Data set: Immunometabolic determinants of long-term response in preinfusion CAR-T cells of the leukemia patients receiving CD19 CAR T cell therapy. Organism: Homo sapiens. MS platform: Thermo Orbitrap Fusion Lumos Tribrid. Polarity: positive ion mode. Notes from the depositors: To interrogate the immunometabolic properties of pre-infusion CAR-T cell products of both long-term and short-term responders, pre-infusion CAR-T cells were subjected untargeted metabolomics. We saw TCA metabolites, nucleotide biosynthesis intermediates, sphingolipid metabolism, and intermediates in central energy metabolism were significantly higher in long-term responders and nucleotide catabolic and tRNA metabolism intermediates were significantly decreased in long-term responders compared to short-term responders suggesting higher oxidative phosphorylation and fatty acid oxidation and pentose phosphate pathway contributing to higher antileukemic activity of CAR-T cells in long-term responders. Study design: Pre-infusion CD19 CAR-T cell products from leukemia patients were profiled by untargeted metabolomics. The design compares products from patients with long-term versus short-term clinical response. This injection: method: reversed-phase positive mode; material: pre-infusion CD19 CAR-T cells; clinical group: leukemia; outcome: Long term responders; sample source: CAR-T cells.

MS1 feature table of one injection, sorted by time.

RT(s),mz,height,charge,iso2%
563,121.0635,7.3e5,-,-
563,197.1033,5.4e5,-,-
563,141.0658,3.7e5,-,-
563,176.1057,3.1e5,-,-
563,160.0743,2.3e5,-,-
563,177.0772,2.0e5,-,-
563,310.1148,1.9e5,-,-
563,268.2375,1.7e5,-,-
563,187.1078,1.6e5,-,-
564,776.5784,3.4e5,-,-
564,178.2846,8.2e5,-,-
564,380.3313,4.6e5,-,-
564,339.2895,3.5e5,-,-
565,123.0805,2.1e5,-,-
565,321.2790,1.7e5,-,-
566,131.1178,6.8e5,-,-
566,124.0891,3.7e5,-,-
568,125.1072,4.1e5,-,-
568,154.1339,3.8e5,-,-
568,156.1495,1.6e5,-,-
568,138.1024,1.2e6,-,-
568,139.0977,3.7e5,-,-
568,368.3161,1.7e5,-,-
569,178.2840,5.3e5,-,-
570,140.1181,7.9e5,-,-
570,167.1290,7.6e5,-,-
570,152.1182,6.7e5,-,-
570,194.1401,4.6e5,-,-
570,181.1449,3.7e5,-,-
570,156.1131,2.8e5,-,-
570,166.1338,2.8e5,-,-
570,142.1338,2.4e5,-,-
570,137.1072,2.1e5,-,-
570,127.1229,2.0e5,-,-
570,195.1604,1.8e5,-,-
570,166.1086,1.6e5,-,-
571,644.4947,2.8e5,-,-
571,287.2593,1.7e5,-,-
572,688.5209,2.1e5,-,-
572,137.0821,8.0e5,-,-
